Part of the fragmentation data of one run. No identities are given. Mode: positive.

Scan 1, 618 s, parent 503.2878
315.139[41]
317.813[45]
341.188[35]
417.296[37]
433.229[35]
437.185[84]
457.272[111]
464.996[64]
466.154[41]
488.524[39]
500.362[37]
500.427[43]
501.328[119]
501.366[70]
501.486[39]
501.765[54]
503.285[999]

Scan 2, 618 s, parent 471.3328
80.946[66]
147.120[72]
172.977[94]
186.886[85]
187.035[81]
203.030[81]
268.844[54]
327.953[75]
353.150[54]
415.289[75]
425.231[69]
434.204[75]
468.261[94]
468.988[48]
469.206[60]
469.244[103]
469.309[220]
471.328[999]

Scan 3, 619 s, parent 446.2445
144.099[173]
218.917[110]
275.309[115]
276.008[92]
327.209[133]
357.169[98]
399.226[358]
400.228[214]
443.286[578]
443.329[410]
444.036[196]
444.306[502]
446.248[999]

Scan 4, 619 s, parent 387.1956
135.117[22]
144.135[22]
231.089[23]
258.149[21]
283.139[25]
316.983[27]
321.316[28]
323.263[28]
341.192[30]
371.220[23]
385.222[46]
385.254[204]
385.294[118]
387.196[999]

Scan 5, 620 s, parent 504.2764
227.080[257]
233.164[297]
301.970[378]
307.138[392]
312.929[351]
334.172[392]
399.239[878]
417.216[257]
430.799[567]
437.187[310]
440.924[270]
457.254[338]
458.283[594]
501.370[310]
502.207[297]
502.281[310]
502.332[270]
504.279[999]

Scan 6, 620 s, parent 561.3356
90.975[42]
166.076[40]
195.124[53]
206.126[60]
234.281[41]
252.992[48]
309.328[51]
315.006[44]
394.049[42]
425.227[66]
447.213[61]
469.300[48]
513.369[50]
515.315[97]
547.631[42]
558.422[48]
559.380[999]
559.517[474]

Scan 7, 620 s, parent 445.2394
80.947[56]
82.942[35]
91.980[41]
122.934[47]
123.939[39]
133.101[42]
177.111[34]
248.165[46]
387.196[34]
399.222[27]
400.240[47]
401.002[34]
404.990[95]
438.937[41]
442.766[39]
443.296[159]
443.346[130]
445.242[999]

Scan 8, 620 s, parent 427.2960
89.058[48]
90.976[93]
127.149[45]
135.114[93]
167.068[71]
172.143[76]
190.900[50]
220.976[62]
235.129[48]
258.883[95]
357.147[48]
370.984[57]
384.242[55]
425.191[50]
425.256[59]
425.284[97]
425.478[55]
427.301[999]

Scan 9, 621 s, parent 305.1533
80.948[91]
90.976[53]
212.235[47]
265.167[35]
303.145[221]
303.305[40]
305.157[999]

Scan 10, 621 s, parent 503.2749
95.085[235]
112.075[174]
236.205[212]
276.126[151]
288.015[167]
300.070[250]
332.943[159]
353.216[189]
371.168[151]
399.245[250]
457.276[999]
458.275[151]
464.962[182]
469.021[182]
485.349[197]
500.460[197]
501.317[976]
501.379[174]

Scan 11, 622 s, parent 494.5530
122.914[644]
158.955[799]
161.138[644]
172.085[688]
175.144[977]
187.035[888]
198.255[644]
203.126[688]
224.984[999]
258.889[577]
291.198[666]
318.794[555]
415.656[866]
433.032[644]
435.275[821]
437.246[622]
437.299[533]
492.566[755]

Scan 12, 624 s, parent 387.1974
90.978[28]
123.038[24]
186.964[31]
198.938[31]
258.854[32]
283.152[20]
318.995[60]
320.003[46]
339.215[28]
341.196[88]
341.277[21]
371.234[24]
385.255[204]
385.290[126]
387.197[999]

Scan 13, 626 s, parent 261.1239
90.974[999]
176.017[432]
219.124[268]
220.876[432]
233.903[432]
237.010[418]

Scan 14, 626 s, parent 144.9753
121.966[999]
122.965[60]
123.961[47]
127.972[27]
131.960[623]

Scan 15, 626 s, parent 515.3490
175.128[39]
242.933[57]
276.119[65]
314.787[45]
315.023[45]
347.237[59]
377.099[45]
428.265[37]
473.262[37]
512.398[39]
512.498[61]
513.334[67]
513.364[72]
513.501[90]
515.351[999]

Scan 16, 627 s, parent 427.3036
111.040[57]
167.076[78]
198.032[70]
335.111[120]
367.140[50]
380.317[50]
383.228[52]
425.059[55]
425.161[52]
427.298[999]

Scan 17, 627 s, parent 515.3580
162.984[59]
196.025[47]
199.090[63]
208.980[75]
216.920[55]
221.034[53]
256.266[41]
263.809[51]
300.182[43]
447.023[49]
447.829[53]
454.987[59]
467.348[71]
512.509[187]
513.139[51]
513.390[104]
513.519[43]
515.352[999]

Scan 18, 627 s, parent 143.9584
121.965[999]
129.094[69]
131.960[498]

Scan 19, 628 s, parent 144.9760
116.973[65]
121.964[999]
123.963[25]
131.961[510]

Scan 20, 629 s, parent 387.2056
87.041[157]
149.098[187]
202.925[150]
216.921[150]
217.927[126]
218.916[199]
287.946[169]
304.978[162]
339.334[126]
340.335[169]
341.192[500]
364.976[138]
371.228[150]
374.130[217]
383.919[223]
385.166[157]
385.206[169]
385.262[999]

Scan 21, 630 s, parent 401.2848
206.876[77]
226.956[100]
296.293[71]
327.218[64]
331.150[96]
350.322[109]
355.197[51]
355.236[55]
377.979[51]
399.210[71]
399.276[999]

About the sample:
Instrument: maXis
Study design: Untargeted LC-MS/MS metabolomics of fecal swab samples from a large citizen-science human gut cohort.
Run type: blank
Data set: AmericanGut3K dataset
